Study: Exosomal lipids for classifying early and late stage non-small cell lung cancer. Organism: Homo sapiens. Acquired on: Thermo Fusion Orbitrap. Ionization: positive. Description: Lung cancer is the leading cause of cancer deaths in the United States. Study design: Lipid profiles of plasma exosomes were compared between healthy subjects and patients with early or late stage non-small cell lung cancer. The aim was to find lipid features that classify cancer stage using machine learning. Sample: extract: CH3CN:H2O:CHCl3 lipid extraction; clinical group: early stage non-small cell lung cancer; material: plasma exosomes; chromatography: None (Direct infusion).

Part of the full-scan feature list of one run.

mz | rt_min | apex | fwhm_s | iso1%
634.437 | 8.17 | 5.2e4 | 129 | -
768.554 | 8.17 | 5.2e4 | 129 | -
732.610 | 8.17 | 4.5e4 | 38 | -
821.742 | 8.26 | 5.6e4 | 124 | -
901.725 | 8.26 | 4.6e4 | 140 | -
234.134 | 8.26 | 3.3e4 | 48 | -
597.426 | 8.35 | 4.0e4 | 38 | -
340.394 | 8.35 | 3.9e4 | 86 | -
742.575 | 8.35 | 3.7e4 | 145 | -
805.555 | 8.44 | 4.8e4 | 59 | -
796.739 | 8.44 | 4.5e4 | 205 | -
278.211 | 8.44 | 4.1e4 | 27 | -
616.439 | 8.53 | 4.2e4 | 32 | -
900.801 | 8.62 | 3.3e5 | 32 | -
808.585 | 8.62 | 2.9e5 | 38 | -
923.789 | 8.62 | 5.8e4 | 167 | -
400.379 | 8.62 | 5.6e4 | 194 | -
678.688 | 8.62 | 5.2e4 | 38 | -
525.374 | 8.62 | 5.1e4 | 81 | -
627.612 | 8.62 | 4.9e4 | 135 | -
227.164 | 8.62 | 4.7e4 | 65 | -
1214.619 | 8.62 | 4.6e4 | 54 | -
624.847 | 8.62 | 4.2e4 | 43 | -
1000.788 | 8.62 | 4.1e4 | 65 | -
888.801 | 8.62 | 3.9e4 | 65 | -
612.181 | 8.71 | 3.3e4 | 92 | -
845.742 | 8.79 | 3.8e4 | 59 | -
1018.971 | 8.88 | 4.8e4 | 65 | -
897.731 | 8.88 | 3.8e4 | 43 | -
674.614 | 8.97 | 3.9e4 | 59 | -
692.835 | 8.97 | 3.6e4 | 54 | -
626.442 | 9.06 | 3.6e4 | 54 | -
927.821 | 9.06 | 3.4e4 | 81 | -
278.245 | 9.24 | 4.6e4 | 172 | -
669.558 | 9.24 | 3.4e4 | 43 | -
631.114 | 9.33 | 4.8e4 | 86 | -
362.330 | 9.33 | 4.1e4 | 92 | -
316.285 | 9.33 | 3.9e4 | 97 | -
280.162 | 9.33 | 3.6e4 | 113 | -
686.200 | 9.42 | 3.8e4 | 43 | -
1214.842 | 9.51 | 5.8e4 | 38 | -
185.117 | 9.51 | 4.6e4 | 113 | -
558.349 | 9.51 | 4.1e4 | 38 | -
269.175 | 9.51 | 3.9e4 | 43 | -
393.298 | 9.51 | 3.8e4 | 43 | -
242.284 | 9.51 | 3.7e4 | 65 | -
217.180 | 9.51 | 3.5e4 | 43 | -
879.819 | 9.60 | 4.4e4 | 54 | -
255.159 | 9.69 | 3.6e4 | 43 | -
812.672 | 9.87 | 4.4e4 | 151 | -
1066.988 | 9.87 | 4.3e4 | 210 | -
340.394 | 9.87 | 4.3e4 | 27 | -
636.556 | 9.87 | 3.9e4 | 32 | -
769.594 | 9.96 | 4.6e4 | 27 | -
241.143 | 9.96 | 4.3e4 | 54 | -
612.593 | 9.96 | 3.9e4 | 27 | -
